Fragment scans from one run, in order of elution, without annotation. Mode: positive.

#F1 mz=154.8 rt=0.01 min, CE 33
  95.0  4%
  99.0  3%
  108.0  3%
  108.9  15%
  109.9  10%
  111.0  3%
  119.0  2%
  121.9  4%
  122.8  3%
  126.0  4%
  127.1  4%
  135.8  66%
  136.8  100%
  138.1  5%
  155.0  5%

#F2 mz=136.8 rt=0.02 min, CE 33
  117.9  2%
  118.9  100%
  136.8  3%

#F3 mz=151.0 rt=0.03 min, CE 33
  88.9  2%
  107.1  2%
  109.1  2%
  122.0  5%
  123.0  44%
  124.0  3%
  131.2  3%
  131.9  20%
  132.9  100%
  151.0  17%

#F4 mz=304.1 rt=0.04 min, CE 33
  199.2  21%
  286.3  22%
  287.0  100%

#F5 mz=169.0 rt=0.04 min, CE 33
  122.0  5%
  123.1  5%
  140.0  8%
  141.0  100%
  149.9  17%
  151.1  32%
  152.0  9%

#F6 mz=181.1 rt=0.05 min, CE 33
  131.9  4%
  133.0  61%
  134.0  100%
  135.0  28%
  136.0  2%
  148.9  2%
  161.0  3%
  162.1  11%
  163.0  37%
  164.0  6%

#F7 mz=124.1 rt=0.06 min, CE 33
  67.9  7%
  95.0  3%
  106.9  100%
  124.0  51%

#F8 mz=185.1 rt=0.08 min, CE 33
  81.8  2%
  110.0  25%
  124.0  2%
  124.8  3%
  138.1  15%
  139.1  18%
  140.2  2%
  143.0  3%
  149.0  10%
  150.1  3%
  152.2  3%
  152.9  11%
  156.0  6%
  157.0  30%
  166.1  29%
  167.0  100%
  168.0  19%
  170.2  2%

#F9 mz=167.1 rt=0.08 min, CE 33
  101.0  6%
  107.0  5%
  115.9  5%
  120.0  23%
  120.9  95%
  122.0  5%
  123.0  12%
  124.0  5%
  124.9  8%
  130.0  10%
  134.9  16%
  138.0  17%
  139.0  25%
  140.1  5%
  148.1  40%
  149.0  100%
  150.1  22%
  166.9  8%

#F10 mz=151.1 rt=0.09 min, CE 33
  88.9  5%
  104.9  4%
  106.9  5%
  109.0  5%
  122.0  12%
  123.0  100%
  123.9  15%
  131.8  61%
  132.8  49%
  134.0  3%
  151.1  37%

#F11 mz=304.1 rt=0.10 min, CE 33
  199.0  18%
  286.1  9%
  286.8  100%

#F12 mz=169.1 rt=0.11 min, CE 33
  121.9  4%
  123.1  4%
  140.3  15%
  141.0  100%
  149.9  14%
  151.0  31%
  152.1  12%

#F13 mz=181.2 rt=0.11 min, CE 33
  131.9  4%
  132.9  59%
  134.0  100%
  134.9  35%
  136.0  4%
  149.0  2%
  152.1  2%
  160.9  2%
  162.0  8%
  162.9  30%
  164.1  5%

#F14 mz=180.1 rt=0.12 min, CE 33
  123.0  5%
  132.2  12%
  133.0  74%
  134.0  72%
  135.1  20%
  137.1  2%
  147.0  5%
  147.9  2%
  150.9  6%
  152.0  3%
  153.2  2%
  160.9  14%
  162.0  25%
  163.1  100%

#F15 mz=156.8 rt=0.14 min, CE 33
  68.8  3%
  80.9  5%
  83.0  5%
  84.0  5%
  94.8  3%
  96.8  7%
  110.0  4%
  111.0  8%
  114.0  7%
  121.1  8%
  124.9  8%
  127.8  4%
  129.0  7%
  138.0  22%
  138.9  100%
  139.9  4%
  142.0  6%

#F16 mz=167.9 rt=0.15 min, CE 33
  107.0  2%
  121.0  31%
  122.0  14%
  123.1  6%
  125.1  2%
  130.1  2%
  131.0  3%
  132.0  3%
  134.8  6%
  136.0  2%
  138.9  10%
  140.0  22%
  148.9  32%
  149.9  100%
  151.1  48%
  167.9  4%

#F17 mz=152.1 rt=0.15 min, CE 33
  89.0  4%
  106.9  5%
  109.0  4%
  119.9  2%
  121.1  4%
  123.0  100%
  124.1  18%
  125.1  6%
  132.9  19%
  134.1  21%
  134.9  100%
  152.1  15%

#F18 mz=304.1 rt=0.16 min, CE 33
  199.1  15%
  285.3  3%
  286.8  100%

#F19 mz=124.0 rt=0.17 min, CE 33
  68.0  8%
  79.0  3%
  95.0  3%
  106.9  100%
  123.8  58%

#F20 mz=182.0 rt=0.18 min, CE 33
  105.0  2%
  133.0  50%
  134.0  100%
  135.2  43%
  136.0  6%
  153.0  3%
  161.0  3%
  162.0  4%
  163.1  10%
  164.0  29%
  165.0  5%

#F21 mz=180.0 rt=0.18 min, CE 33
  122.9  4%
  131.9  11%
  133.0  60%
  134.0  60%
  135.0  18%
  137.0  3%
  146.9  4%
  150.9  7%
  152.0  4%
  160.9  16%
  161.9  21%
  163.0  100%
  180.2  3%

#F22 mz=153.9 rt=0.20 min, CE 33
  95.0  3%
  107.1  4%
  109.1  5%
  121.0  4%
  125.0  7%
  134.9  24%
  135.9  100%
  136.9  4%
  154.0  3%

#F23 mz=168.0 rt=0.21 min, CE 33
  85.0  2%
  121.0  32%
  122.0  15%
  123.1  6%
  130.8  2%
  131.7  3%
  134.9  4%
  138.8  11%
  140.0  28%
  149.1  34%
  149.9  100%
  151.1  57%

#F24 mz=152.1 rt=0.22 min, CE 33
  88.8  5%
  107.0  4%
  109.1  3%
  120.9  3%
  122.9  100%
  124.0  20%
  125.1  5%
  133.0  17%
  134.0  12%
  134.9  99%
  152.0  12%

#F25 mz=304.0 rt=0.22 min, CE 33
  111.0  2%
  199.2  21%
  285.0  2%
  286.2  17%
  287.0  100%

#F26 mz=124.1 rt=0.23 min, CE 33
  67.9  7%
  78.9  2%
  95.1  2%
  106.1  5%
  106.9  100%
  123.9  47%

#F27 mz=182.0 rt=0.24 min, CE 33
  133.0  43%
  134.0  100%
  134.9  35%
  135.9  6%
  162.0  3%
  163.1  10%
  163.9  26%
  165.0  5%

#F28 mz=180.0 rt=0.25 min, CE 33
  123.0  8%
  131.9  14%
  133.0  85%
  133.9  77%
  135.0  19%
  136.2  2%
  145.0  2%
  146.9  4%
  148.0  2%
  151.1  8%
  152.0  4%
  161.0  18%
  162.2  33%
  163.2  100%
  179.9  4%

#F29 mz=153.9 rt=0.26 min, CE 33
  95.0  4%
  107.0  6%
  109.0  5%
  120.9  5%
  125.1  6%
  126.1  2%
  134.9  23%
  135.8  100%
  137.0  5%
  154.0  4%

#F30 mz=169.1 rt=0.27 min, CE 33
  122.0  4%
  123.0  4%
  140.0  7%
  141.0  100%
  150.0  11%
  151.1  30%
  152.0  10%

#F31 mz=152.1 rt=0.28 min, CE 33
  89.0  3%
  107.0  4%
  109.0  3%
  120.0  2%
  120.9  3%
  123.1  96%
  124.0  19%
  125.0  4%
  132.0  2%
  132.9  19%
  134.0  16%
  135.0  100%
  152.1  17%

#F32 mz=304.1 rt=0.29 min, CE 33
  199.2  21%
  286.1  9%
  286.8  100%

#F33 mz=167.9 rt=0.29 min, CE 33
  107.0  3%
  120.9  43%
  122.1  21%
  123.0  6%
  125.1  2%
  131.1  3%
  131.9  3%
  135.0  4%
  139.1  12%
  140.0  31%
  148.5  7%
  149.2  43%
  150.0  100%
  151.0  50%
  167.9  3%

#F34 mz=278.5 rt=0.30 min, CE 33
  149.0  92%
  204.8  100%
  223.1  7%

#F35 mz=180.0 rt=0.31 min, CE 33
  123.0  4%
  131.9  10%
  133.0  71%
  134.0  68%
  135.0  20%
  136.0  3%
  137.0  3%
  147.0  4%
  150.9  10%
  152.0  5%
  160.3  2%
  160.9  14%
  161.9  21%
  162.9  100%
  180.1  3%

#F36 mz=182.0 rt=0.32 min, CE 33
  133.0  44%
  134.1  100%
  135.0  32%
  136.1  4%
  162.1  3%
  163.2  8%
  164.0  21%
  165.0  3%

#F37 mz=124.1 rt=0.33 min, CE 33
  67.9  6%
  78.9  3%
  94.9  3%
  106.0  5%
  106.9  100%
  123.9  48%

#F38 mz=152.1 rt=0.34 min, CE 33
  88.9  3%
  107.1  5%
  109.1  4%
  120.9  4%
  123.0  92%
  123.9  19%
  125.0  5%
  132.0  2%
  132.9  18%
  134.0  15%
  134.9  100%
  152.0  15%

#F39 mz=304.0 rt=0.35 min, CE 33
  199.1  17%
  285.7  5%
  286.8  100%

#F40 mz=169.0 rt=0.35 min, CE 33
  122.0  6%
  123.0  6%
  140.1  12%
  141.0  100%
  149.9  24%
  150.9  35%
  152.1  12%

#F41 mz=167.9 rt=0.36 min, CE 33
  84.0  3%
  84.9  2%
  121.0  56%
  122.0  17%
  123.0  6%
  124.9  2%
  130.1  3%
  130.9  2%
  132.0  2%
  134.9  5%
  138.9  16%
  139.9  32%
  148.9  46%
  149.9  100%
  151.1  62%
  167.9  4%

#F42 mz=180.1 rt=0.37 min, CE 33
  122.9  5%
  132.0  10%
  133.1  73%
  134.0  75%
  135.1  21%
  146.8  3%
  151.0  5%
  151.9  4%
  161.0  15%
  162.0  19%
  163.1  100%
  180.0  3%

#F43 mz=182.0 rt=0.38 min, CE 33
  133.0  51%
  134.0  100%
  135.0  40%
  136.1  6%
  161.9  3%
  163.1  8%
  163.9  30%
  165.1  5%

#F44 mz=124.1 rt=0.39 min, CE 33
  67.8  7%
  78.8  3%
  94.9  4%
  106.0  6%
  106.8  100%
  124.0  61%

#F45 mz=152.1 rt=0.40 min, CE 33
  88.9  4%
  95.0  2%
  107.1  6%
  109.0  5%
  121.0  4%
  122.9  89%
  124.0  18%
  125.0  7%
  132.9  19%
  134.2  16%
  135.0  100%
  136.1  3%
  152.0  14%

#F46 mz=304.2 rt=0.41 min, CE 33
  199.2  17%
  285.4  3%
  286.3  20%
  287.0  100%

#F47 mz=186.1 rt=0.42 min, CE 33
  95.0  9%
  104.0  4%
  110.0  25%
  111.0  5%
  138.0  9%
  139.0  19%
  139.9  5%
  143.0  7%
  149.1  7%
  150.1  6%
  151.0  10%
  153.1  6%
  157.1  31%
  158.1  10%
  167.0  84%
  168.1  50%
  169.0  100%
  169.9  31%

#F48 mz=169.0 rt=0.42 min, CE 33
  122.1  5%
  122.9  5%
  140.3  13%
  141.0  100%
  149.9  15%
  150.9  39%
  152.1  11%

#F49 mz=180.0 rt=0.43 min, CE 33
  123.0  4%
  132.0  15%
  133.0  49%
  134.0  43%
  134.9  14%
  147.0  5%
  151.0  9%
  152.0  3%
  161.0  15%
  161.9  18%
  163.1  100%
  180.0  3%

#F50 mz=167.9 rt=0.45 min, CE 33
  120.0  3%
  121.0  37%
  122.1  16%
  123.0  6%
  125.2  3%
  131.1  3%
  131.9  2%
  134.9  5%
  138.8  13%
  140.1  27%
  149.0  33%
  150.0  100%
  151.1  45%
  167.9  4%

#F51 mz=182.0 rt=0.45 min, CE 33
  104.9  3%
  133.0  51%
  133.9  100%
  135.0  43%
  136.0  7%
  149.0  2%
  161.1  3%
  161.9  3%
  163.1  11%
  163.9  24%
  165.0  5%

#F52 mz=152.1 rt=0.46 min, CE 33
  89.0  4%
  106.9  6%
  109.0  5%
  121.0  4%
  123.0  94%
  124.1  18%
  125.0  5%
  132.1  3%
  133.0  17%
  134.1  22%
  135.0  100%
  152.1  16%

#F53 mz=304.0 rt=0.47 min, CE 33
  199.0  19%
  285.4  2%
  286.9  100%

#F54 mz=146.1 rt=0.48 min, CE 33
  57.9  3%
  71.9  46%
  75.0  25%
  112.0  13%
  127.0  2%
  129.0  100%
  146.1  5%

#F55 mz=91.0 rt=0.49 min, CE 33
  62.0  3%
  73.0  18%
  90.9  100%

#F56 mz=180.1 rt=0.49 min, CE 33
  123.1  6%
  131.9  11%
  133.0  74%
  134.0  78%
  135.0  14%
  137.0  2%
  146.9  5%
  151.0  7%
  152.1  4%
  161.0  17%
  162.0  20%
  163.2  100%
  180.0  3%

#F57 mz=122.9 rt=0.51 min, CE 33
  104.0  3%
  104.8  100%
  123.0  25%

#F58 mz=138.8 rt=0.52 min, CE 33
  68.9  4%
  82.9  3%
  92.9  14%
  93.9  3%
  95.0  6%
  110.0  4%
  111.0  8%
  120.1  13%
  120.9  100%
  129.5  6%
  139.0  31%

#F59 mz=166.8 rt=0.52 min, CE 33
  120.9  7%
  134.8  10%
  139.1  3%
  148.8  100%
  166.7  6%

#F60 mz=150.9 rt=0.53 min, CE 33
  123.0  4%
  131.9  4%
  132.8  100%
  150.9  7%

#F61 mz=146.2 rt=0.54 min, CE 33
  57.9  3%
  71.9  45%
  74.9  24%
  111.9  14%
  129.0  100%
  146.0  5%

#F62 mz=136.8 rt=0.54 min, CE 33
  80.9  4%
  88.8  21%
  89.9  16%
  90.9  16%
  91.9  3%
  93.0  56%
  95.1  8%
  107.9  9%
  109.0  38%
  118.0  100%
  119.0  41%
  136.9  99%

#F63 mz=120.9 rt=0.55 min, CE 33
  102.3  32%
  103.0  100%
  120.8  6%

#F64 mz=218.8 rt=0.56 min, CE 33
  200.8  100%
  218.9  44%

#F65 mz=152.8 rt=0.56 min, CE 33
  107.0  2%
  107.9  4%
  109.0  4%
  111.0  3%
  121.1  3%
  124.0  14%
  125.0  6%
  133.0  2%
  133.9  100%
  134.9  76%
  136.0  3%
  152.9  10%

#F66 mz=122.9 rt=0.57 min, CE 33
  104.9  100%
  123.1  4%

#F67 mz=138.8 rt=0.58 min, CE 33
  56.7  3%
  68.8  4%
  82.8  6%
  92.9  32%
  95.0  6%
  96.8  3%
  98.9  3%
  100.9  2%
  108.9  5%
  110.1  4%
  111.0  7%
  119.8  8%
  120.9  100%
  126.9  2%
  129.4  13%
  138.9  38%

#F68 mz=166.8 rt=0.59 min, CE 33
  121.0  4%
  134.9  11%
  139.1  2%
  148.8  100%
  166.8  6%

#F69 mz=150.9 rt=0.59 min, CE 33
  123.1  3%
  132.0  4%
  132.8  100%
  150.9  6%

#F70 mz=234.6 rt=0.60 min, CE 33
  157.2  2%
  163.1  3%
  184.0  3%
  188.3  8%
  189.0  23%
  201.9  4%
  202.9  3%
  205.9  3%
  207.0  10%
  216.0  100%
  217.0  44%
  234.9  20%

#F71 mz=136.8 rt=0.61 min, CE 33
  81.2  6%
  89.0  5%
  90.0  12%
  91.0  4%
  93.1  20%
  94.1  3%
  103.3  2%
  103.9  3%
  107.1  4%
  107.9  6%
  109.0  9%
  109.8  6%
  116.4  3%
  117.9  100%
  118.9  30%
  120.0  2%
  135.1  4%
  136.9  65%

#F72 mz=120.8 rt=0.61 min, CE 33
  102.1  21%
  103.0  100%
  120.9  6%

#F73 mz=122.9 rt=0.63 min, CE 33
  104.0  2%
  105.0  1%
  122.7  100%

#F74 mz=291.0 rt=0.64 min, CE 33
  206.8  100%

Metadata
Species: Nicotiana tabacum
Method: LC-MS positive ion mode, Thermo LTQ
Material: leaf
Strain: White Burley
Project: M-CMV infected Nicotiana tabacum
Accession: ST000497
